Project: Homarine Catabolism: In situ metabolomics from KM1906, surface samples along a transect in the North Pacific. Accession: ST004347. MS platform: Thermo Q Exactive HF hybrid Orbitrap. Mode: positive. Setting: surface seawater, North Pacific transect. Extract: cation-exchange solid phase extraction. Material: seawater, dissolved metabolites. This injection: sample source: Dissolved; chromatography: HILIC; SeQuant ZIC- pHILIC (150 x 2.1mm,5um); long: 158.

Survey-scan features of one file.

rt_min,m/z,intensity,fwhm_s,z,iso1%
8.00,211.108,3.0e4,32,-,-
8.00,230.175,1.4e4,14,-,-
8.01,191.053,3.1e4,20,-,-
8.01,556.842,1.8e4,36,-,-
8.01,73.065,1.5e4,22,-,-
8.03,188.032,2.7e4,46,-,-
8.03,183.102,2.0e4,18,-,-
8.03,174.124,2.0e4,7,-,-
8.03,227.201,1.8e4,33,-,-
8.03,114.066,1.6e4,22,-,-
8.05,115.076,1.8e4,7,-,-
8.06,68.050,1.8e4,40,-,-
8.08,207.049,3.0e4,17,-,-
8.08,113.060,1.6e4,12,-,-
8.08,318.939,1.5e4,17,-,-
8.09,159.076,2.1e4,22,-,-
8.09,149.117,1.7e4,20,-,-
8.09,131.162,1.7e4,7,-,-
8.09,169.086,1.6e4,7,-,-
8.09,96.033,1.5e4,26,-,-
8.11,155.154,1.9e4,40,-,-
8.11,355.934,1.6e4,6,-,-
8.11,142.869,1.5e4,19,-,-
8.12,335.986,3.9e4,18,-,-
8.12,117.111,1.7e4,20,-,-
8.12,218.211,1.6e4,20,-,-
8.14,185.067,7.0e4,21,-,-
8.14,337.983,4.5e4,24,-,-
8.14,168.065,3.5e4,23,-,-
8.14,202.180,2.1e4,214,-,-
8.14,131.045,1.6e4,14,-,-
8.15,167.922,3.3e4,13,-,-
8.15,149.971,2.1e4,17,-,-
8.15,196.080,1.8e4,24,-,-
8.15,422.844,1.5e4,11,-,-
8.15,140.082,1.5e4,10,-,-
8.15,165.139,1.5e4,15,-,-
8.19,124.100,6.4e4,16,-,-
8.22,195.088,3.6e4,161,-,-
8.22,171.102,2.0e4,17,-,-
8.22,210.930,1.5e4,14,-,-
8.22,274.932,1.4e4,8,-,-
8.23,165.924,3.1e4,22,-,-
8.23,147.973,2.4e4,16,-,-
8.23,200.968,2.3e4,47,-,-
8.23,340.348,2.2e4,34,-,-
8.23,194.997,1.5e4,9,-,-
8.23,167.045,1.4e4,9,-,-
8.25,420.847,1.5e4,20,-,-
8.25,244.093,1.5e4,9,-,-
8.25,215.164,1.5e4,10,-,-
8.25,90.055,1.5e4,11,-,-
8.27,212.212,3.2e4,150,-,-
8.27,178.107,2.6e4,21,-,-
8.27,116.053,1.9e4,23,-,-
8.27,304.175,1.8e4,20,-,-
8.27,137.107,1.7e4,8,-,-
8.27,252.144,1.6e4,22,-,-
8.27,89.060,1.6e4,11,-,-
8.27,158.096,1.4e4,13,-,-
8.28,121.032,7.3e4,5,-,-
8.28,318.028,1.8e4,36,-,-
8.28,216.159,1.8e4,10,-,-
8.28,228.123,1.6e4,9,-,-
8.28,102.067,1.5e4,65,-,-
8.30,185.117,2.1e4,8,-,-
8.30,246.243,1.8e4,19,-,-
8.30,230.085,1.7e4,26,-,-
8.30,188.948,1.6e4,14,-,-
8.31,130.123,1.8e4,23,-,-
8.31,132.066,1.7e4,21,-,-
8.31,105.068,1.7e4,48,-,-
8.31,136.112,1.6e4,34,-,-
8.33,112.040,5.3e4,21,-,-
8.33,185.092,3.4e4,20,-,-
8.33,180.982,1.8e4,32,-,-
8.33,113.060,1.7e4,13,-,-
8.34,134.081,1.9e4,19,-,-
8.34,284.295,1.8e4,15,-,-
8.34,139.112,1.7e4,11,-,-
8.34,131.162,1.7e4,5,-,-
8.34,198.113,1.7e4,31,-,-
8.34,195.138,1.5e4,6,-,-
8.36,191.111,5.5e4,111,-,-
8.36,193.134,2.3e4,28,-,-
8.38,138.028,3.4e4,21,-,-
8.38,114.055,2.3e4,21,-,-
8.38,285.144,2.1e4,25,-,-
8.39,225.087,2.0e4,9,-,-
8.39,144.077,1.9e4,42,-,-
8.39,342.107,1.8e4,17,-,-
8.39,149.117,1.8e4,55,-,-
8.39,164.971,1.6e4,24,-,-
8.41,196.080,2.2e4,59,-,-
8.41,216.107,2.0e4,16,-,-
8.41,198.149,2.0e4,22,-,-
8.41,71.050,2.0e4,86,-,-
8.41,156.038,1.9e4,18,-,-
8.41,141.037,1.6e4,18,-,-
8.42,142.080,2.7e4,8,-,-
8.42,222.112,1.8e4,13,-,-
8.42,176.039,1.7e4,16,-,-
8.42,71.069,1.6e4,7,-,-
8.42,158.137,1.6e4,21,-,-
8.42,229.199,1.4e4,26,-,-
8.44,258.117,4.6e4,20,-,-
8.44,360.180,2.1e4,117,-,-
8.44,147.080,1.7e4,31,-,-
8.44,265.118,1.5e4,8,-,-
8.45,154.057,6.3e4,20,-,-
8.45,193.010,4.8e4,20,-,-
8.45,186.185,2.4e4,62,-,-
8.45,256.059,2.4e4,39,-,-
8.45,251.985,2.2e4,110,-,-
8.45,153.077,2.1e4,112,-,-
8.45,164.092,2.1e4,31,-,-
8.45,200.058,1.9e4,17,-,-
8.45,128.071,1.7e4,9,-,-
8.47,199.018,2.3e4,15,-,-
8.47,185.076,2.2e4,21,-,-
8.47,113.033,2.0e4,19,-,-
8.47,319.055,1.9e4,20,-,-
8.47,98.060,1.6e4,7,-,-
8.49,218.062,3.9e4,18,-,-
8.49,157.170,2.0e4,14,-,-
8.49,228.143,1.8e4,9,-,-
8.49,123.067,1.5e4,30,-,-
8.49,331.083,1.4e4,11,-,-
8.50,156.051,3.9e4,21,-,-
8.50,276.128,2.9e4,13,-,-
8.50,144.063,1.9e4,19,-,-
8.50,212.165,1.5e4,7,-,-
8.52,182.048,3.8e4,53,-,-
8.52,188.027,1.9e4,23,-,-
8.52,217.118,1.8e4,25,-,-
8.52,318.939,1.7e4,9,-,-
8.52,158.081,1.5e4,9,-,-
8.53,236.149,6.5e4,18,-,-
8.53,174.039,3.0e4,16,-,-
8.53,445.165,3.0e4,23,-,-
8.53,79.125,2.6e4,18,-,-
8.53,395.920,2.4e4,32,-,-
8.53,115.076,2.1e4,31,-,-
8.53,115.087,1.7e4,22,-,-
8.53,164.971,1.7e4,7,-,-
8.53,126.074,1.6e4,17,-,-
8.53,117.111,1.6e4,8,-,-
8.53,477.869,1.5e4,14,-,-
8.55,148.097,5.2e4,34,-,-
8.55,144.927,3.9e4,37,-,-
8.55,166.086,2.4e4,43,-,-
8.55,125.096,2.1e4,66,-,-
8.55,475.893,2.1e4,55,-,-
8.55,136.039,1.5e4,17,-,-
8.56,170.100,4.1e4,18,-,-
8.56,129.102,2.3e4,106,-,-
8.56,234.918,2.3e4,24,-,-
8.56,456.883,1.9e4,11,-,-
8.56,356.279,1.8e4,48,-,-
8.56,142.996,1.7e4,7,-,-
8.56,227.200,1.6e4,18,-,-
8.56,119.085,1.5e4,8,-,-
8.56,216.159,1.5e4,14,-,-
8.58,146.118,1.9e4,11,-,-
8.58,170.118,1.5e4,10,-,-
8.58,479.864,1.5e4,26,-,-
8.59,125.130,7.2e4,16,-,-
8.59,122.031,1.9e4,19,-,-
8.61,120.066,3.6e4,23,-,-
8.61,81.135,1.6e4,10,-,-
8.62,98.090,1.8e4,14,-,-
8.64,314.147,2.2e4,52,-,-
8.64,316.285,1.6e4,10,-,-
8.64,144.102,1.6e4,19,-,-
8.66,165.058,5.6e4,19,-,-
8.66,133.105,1.5e4,34,-,-
8.67,392.960,1.6e4,44,-,-
8.67,139.112,1.4e4,17,-,-
8.69,235.081,6.2e4,113,-,-
8.69,129.066,2.3e4,24,-,-
8.69,173.092,2.1e4,26,-,-
8.69,108.045,1.9e4,21,-,-
8.69,204.114,1.9e4,14,-,-
8.69,250.128,1.6e4,8,-,-
8.70,180.102,4.0e4,19,-,-
8.70,240.918,3.6e4,27,-,-
8.70,120.056,3.4e4,14,-,-
8.70,183.161,2.7e4,96,-,-
8.70,110.060,2.2e4,11,-,-
8.70,162.984,2.1e4,23,-,-
8.70,141.091,2.0e4,23,-,-
8.70,68.050,1.9e4,20,-,-
8.70,106.065,1.8e4,14,-,-
8.70,227.279,1.8e4,30,-,-
8.70,145.170,1.7e4,10,-,-
8.70,213.094,1.7e4,20,-,-
8.70,199.127,1.6e4,9,-,-
8.70,209.154,1.5e4,12,-,-
8.72,96.056,4.3e4,12,-,-
8.72,168.946,3.0e4,30,-,-
8.72,144.081,2.0e4,22,-,-
8.72,157.170,1.9e4,56,-,-
8.72,198.113,1.7e4,8,-,-
8.72,145.097,1.6e4,14,-,-
8.73,179.064,1.8e4,32,-,-
8.73,390.964,1.6e4,17,-,-
8.73,121.051,1.5e4,9,-,-
8.75,300.885,3.6e4,35,-,-
8.75,141.983,2.0e4,26,-,-
8.75,130.123,1.8e4,7,-,-
8.75,231.040,1.5e4,5,-,-
8.75,200.128,1.5e4,13,-,-
8.75,73.040,1.4e4,28,-,-
8.76,167.056,2.2e4,14,-,-
8.76,75.094,2.1e4,269,-,-
8.76,402.884,1.9e4,59,-,-
8.76,456.883,1.8e4,7,-,-
8.76,208.181,1.7e4,8,-,-
8.76,122.071,1.6e4,28,-,-
8.78,180.984,7.2e4,17,-,-
8.78,218.936,7.0e4,45,-,-
8.78,378.862,2.9e4,33,-,-
8.78,170.154,1.8e4,49,-,-
8.78,438.829,1.7e4,24,-,-
8.78,416.373,1.6e4,24,-,-
8.78,280.900,1.5e4,12,-,-
8.79,161.092,5.5e4,12,-,-
8.79,100.040,4.6e4,20,-,-
8.79,229.082,2.4e4,15,-,-
8.79,111.081,1.9e4,51,-,-
8.79,124.039,1.7e4,7,-,-
8.79,137.984,1.6e4,20,-,-
8.81,356.880,7.1e4,35,1,25
8.81,183.965,6.8e4,18,-,-
8.81,194.103,2.3e4,29,-,-
8.81,166.975,1.8e4,36,-,-
8.81,230.175,1.6e4,11,-,-
8.81,114.066,1.5e4,22,-,-
8.81,168.158,1.4e4,8,-,-
8.83,338.870,2.7e4,32,-,-
8.83,477.869,1.9e4,23,-,-
8.83,123.117,1.5e4,6,-,-
8.83,183.102,1.5e4,7,-,-
8.84,416.847,2.6e4,42,-,-
8.84,188.128,2.2e4,36,-,-
8.84,136.062,1.6e4,33,-,-
8.86,135.017,3.1e4,11,-,-
8.86,279.903,2.4e4,24,-,-
8.86,210.930,1.6e4,10,-,-
8.86,156.102,1.6e4,6,-,-
8.86,430.024,1.5e4,13,-,-
8.87,212.033,3.3e4,42,-,-
8.87,78.956,1.9e4,10,-,-
8.87,228.159,1.7e4,15,-,-
8.87,243.207,1.6e4,5,-,-
8.87,202.144,1.6e4,12,-,-
8.87,115.076,1.5e4,9,-,-
8.87,198.128,1.5e4,30,-,-
8.87,142.086,1.5e4,9,-,-
8.87,130.050,1.4e4,6,-,-
8.89,224.128,4.6e4,17,-,-
8.89,352.909,2.5e4,20,-,-
8.89,230.065,2.1e4,21,-,-
8.89,340.348,2.1e4,93,-,-
8.90,168.065,2.8e4,26,-,-
8.92,109.076,2.2e4,75,-,-
8.92,118.050,1.8e4,20,-,-
8.93,256.118,2.3e4,10,-,-
8.93,92.071,1.4e4,7,-,-
8.95,82.945,7.3e4,5,-,-
8.95,110.060,1.8e4,10,-,-
8.96,213.060,3.6e4,18,-,-
8.96,211.097,1.9e4,21,-,-
8.96,216.951,1.7e4,5,-,-
8.96,289.248,1.5e4,15,-,-
8.98,195.000,4.5e4,19,-,-
8.98,160.023,2.1e4,78,-,-
8.98,184.144,1.5e4,8,-,-
9.00,171.102,2.1e4,8,-,-
9.00,274.932,1.6e4,8,-,-
9.00,292.060,1.5e4,6,-,-
9.01,139.075,1.9e4,60,-,-
9.01,336.862,1.8e4,8,-,-
9.01,140.143,1.7e4,10,-,-
9.01,158.081,1.7e4,36,-,-
9.01,246.133,1.5e4,18,-,-
9.03,349.994,5.5e4,29,-,-
9.03,96.922,3.9e4,31,-,-
9.03,536.166,2.6e4,115,-,-
9.03,184.060,2.5e4,24,-,-
9.04,227.201,1.8e4,7,-,-
9.04,284.295,1.8e4,26,-,-
9.06,147.076,1.9e4,19,-,-
9.06,234.134,1.8e4,24,-,-
9.08,237.936,5.8e4,15,-,-
9.08,294.032,5.2e4,32,-,-
9.08,351.991,3.9e4,28,-,-
9.08,520.356,3.0e4,19,-,-
9.08,366.051,2.5e4,14,-,-
9.08,409.950,2.4e4,28,-,-
9.08,222.950,1.7e4,10,-,-
9.09,418.153,3.7e4,17,-,-
9.09,456.883,3.5e4,25,-,-
9.09,104.024,1.8e4,17,-,-
9.11,244.118,5.5e4,50,-,-
9.11,715.064,3.3e4,6,-,-
9.11,407.953,3.2e4,14,-,-
9.11,205.993,2.5e4,25,-,-
9.11,262.144,2.0e4,15,-,-
9.11,111.081,2.0e4,78,-,-
9.11,146.081,2.0e4,24,-,-
9.11,148.039,2.0e4,46,-,-
9.11,213.094,1.9e4,63,-,-
9.11,220.030,1.8e4,10,-,-
9.11,244.061,1.8e4,18,-,-
9.11,164.141,1.7e4,9,-,-
9.11,709.074,1.7e4,7,-,-
9.11,200.859,1.6e4,22,-,-
9.11,229.199,1.4e4,11,-,-
9.12,257.153,6.5e4,26,-,-
9.12,148.034,4.6e4,29,-,-
9.12,226.107,4.4e4,59,-,-
9.12,713.067,3.7e4,8,-,-
9.12,711.071,3.3e4,10,-,-
9.12,716.026,3.1e4,6,-,-
9.12,256.821,3.1e4,24,-,-
9.12,720.020,2.8e4,9,-,-
9.12,142.080,2.4e4,24,-,-
9.12,145.097,2.4e4,28,-,-
9.12,227.281,2.4e4,21,-,-
9.12,185.165,2.1e4,37,-,-
9.12,724.976,2.0e4,6,-,-
9.12,720.980,2.0e4,6,-,-
9.12,111.044,1.9e4,10,-,-
9.12,516.805,1.9e4,21,-,-
9.12,144.102,1.9e4,32,-,-
9.12,722.978,1.8e4,7,-,-
9.12,154.086,1.8e4,10,-,-
9.12,228.123,1.6e4,28,-,-
9.12,99.092,1.6e4,13,-,-
9.12,278.211,1.5e4,8,-,-
9.14,373.095,7.3e4,17,-,-
9.14,718.023,2.9e4,10,-,-
9.14,121.975,2.5e4,30,-,-
9.14,167.078,2.3e4,17,-,-
9.14,75.097,2.1e4,19,-,-
9.14,136.076,1.6e4,14,-,-
9.15,76.103,7.3e4,16,-,-
9.15,201.092,3.2e4,14,-,-
9.15,112.040,2.2e4,13,-,-
9.15,285.200,2.1e4,37,-,-
9.15,356.280,1.7e4,16,-,-
9.15,214.943,1.5e4,15,-,-
9.15,198.113,1.5e4,16,-,-
9.17,138.906,5.0e4,26,-,-
9.17,120.096,3.0e4,17,-,-
9.17,156.984,2.3e4,22,-,-
9.17,124.112,2.0e4,26,-,-
9.20,198.011,2.6e4,26,-,-
9.20,115.076,1.9e4,19,-,-
9.20,155.118,1.7e4,29,-,-
9.22,372.089,1.9e4,15,-,-
9.22,209.154,1.5e4,8,-,-
9.23,195.121,3.9e4,29,-,-
9.23,124.039,1.6e4,23,-,-
9.23,180.982,1.5e4,41,-,-
9.23,117.114,1.5e4,5,-,-
9.23,107.049,1.5e4,9,-,-
9.25,140.904,3.6e4,26,-,-
9.25,196.865,3.2e4,26,-,-
9.25,574.853,2.1e4,19,-,-
9.25,73.065,1.9e4,36,-,-
9.25,378.906,1.7e4,14,-,-
9.26,227.103,1.7e4,9,-,-
9.26,258.818,1.6e4,21,-,-
9.26,536.824,1.5e4,14,-,-
9.28,198.862,3.7e4,24,-,-
9.28,115.050,2.3e4,21,-,-
9.28,141.983,1.5e4,9,-,-
9.28,168.158,1.5e4,4,-,-
9.28,216.159,1.4e4,10,-,-
9.29,206.140,3.7e4,93,-,-
9.29,252.144,1.8e4,24,-,-
9.31,202.108,1.8e4,34,-,-
9.31,211.096,1.6e4,9,-,-
9.31,314.779,1.4e4,11,-,-
9.33,152.071,4.8e4,23,-,-
9.33,174.994,2.6e4,28,-,-
9.33,289.176,2.0e4,50,-,-
9.33,171.101,2.0e4,11,-,-
9.33,146.000,2.0e4,16,-,-
9.33,313.176,1.8e4,54,-,-
9.34,125.082,2.1e4,195,-,-
9.34,189.015,1.9e4,13,-,-
9.34,129.066,1.8e4,13,-,-
9.34,71.050,1.7e4,36,-,-
9.34,416.216,1.6e4,11,-,-
9.36,85.051,4.9e4,13,-,-
9.36,96.056,4.6e4,9,-,-
9.36,189.950,4.3e4,15,-,-
